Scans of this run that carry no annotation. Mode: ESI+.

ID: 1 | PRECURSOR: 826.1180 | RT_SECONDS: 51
MZ	Int.
188.070	0.29
189.074	0.04
205.097	0.09
622.028	1.00
623.031	0.13

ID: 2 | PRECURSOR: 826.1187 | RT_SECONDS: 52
MZ	Int.
188.070	0.32
189.073	0.05
205.097	0.09
622.029	1.00
623.032	0.12

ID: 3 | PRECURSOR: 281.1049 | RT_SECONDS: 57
MZ	Int.
119.035	0.36
120.040	0.09
120.082	0.58
121.084	0.09
136.062	1.00
137.064	0.12
146.059	0.12
162.042	0.69
191.116	0.09
232.116	0.10

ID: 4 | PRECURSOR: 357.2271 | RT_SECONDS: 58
MZ	Int.
114.052	0.10
130.065	1.00
131.071	0.14
155.085	0.07
159.090	0.08
166.088	0.07
167.083	0.08
298.156	0.57
299.159	0.12
357.229	0.42

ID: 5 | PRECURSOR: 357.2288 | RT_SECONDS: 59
MZ	Int.
130.065	1.00
131.066	0.07
132.076	0.06
138.060	0.08
159.089	0.10
169.099	0.26
253.134	0.07
298.153	0.31
299.161	0.08
357.228	0.37

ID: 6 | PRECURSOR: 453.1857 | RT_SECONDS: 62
MZ	Int.
99.047	0.10
130.063	0.10
146.057	0.10
188.070	1.00
189.070	0.16
205.097	0.30
210.047	0.10
216.071	0.11
270.106	0.10
324.084	0.09

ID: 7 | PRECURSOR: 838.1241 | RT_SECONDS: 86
MZ	Int.
144.082	0.14
145.085	0.05
217.096	0.14
218.100	0.08
539.996	0.05
578.040	0.04
622.031	1.00
623.028	0.11
644.022	0.06
759.282	0.04

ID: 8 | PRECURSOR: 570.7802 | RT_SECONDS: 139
MZ	Int.
136.076	1.00
137.079	0.08
147.081	0.08
161.091	0.08
189.087	0.11
217.082	0.07
217.121	0.10
249.165	0.26
547.288	0.18
561.770	0.08

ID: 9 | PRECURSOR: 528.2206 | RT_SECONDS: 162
MZ	Int.
84.079	0.07
133.056	0.06
136.062	0.22
150.078	0.91
164.058	1.00
209.102	0.06
216.138	0.06
226.115	0.08
362.088	0.27
456.722	0.06

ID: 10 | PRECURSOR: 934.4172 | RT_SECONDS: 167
MZ	Int.
377.145	0.09
456.207	0.28
457.212	0.12
484.234	0.10
555.277	0.29
684.321	0.19
685.311	0.16
815.356	0.20
816.356	0.10
934.415	1.00

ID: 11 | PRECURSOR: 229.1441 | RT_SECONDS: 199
MZ	Int.
169.090	0.10
184.112	0.21
185.116	0.16
196.111	0.33
197.117	0.84
198.122	0.10
212.106	0.24
213.115	0.76
214.122	1.00
215.126	0.16

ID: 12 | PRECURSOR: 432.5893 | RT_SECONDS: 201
MZ	Int.
99.044	0.16
129.103	0.18
159.068	0.31
169.098	0.11
187.108	0.12
216.124	1.00
229.152	0.42
284.123	0.42
357.245	0.10
412.219	0.26

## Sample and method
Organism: Mus musculus
Mass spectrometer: impact
Study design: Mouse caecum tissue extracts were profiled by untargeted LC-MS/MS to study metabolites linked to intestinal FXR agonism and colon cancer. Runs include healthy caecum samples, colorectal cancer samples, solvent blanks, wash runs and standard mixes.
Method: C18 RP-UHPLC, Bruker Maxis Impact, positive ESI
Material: caecum tissue
Health: healthy
Extract: methanol-water (1:1)
Project: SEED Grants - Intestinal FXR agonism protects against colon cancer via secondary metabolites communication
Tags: SEED Grants, Mouse, GNPS, Metabolomics
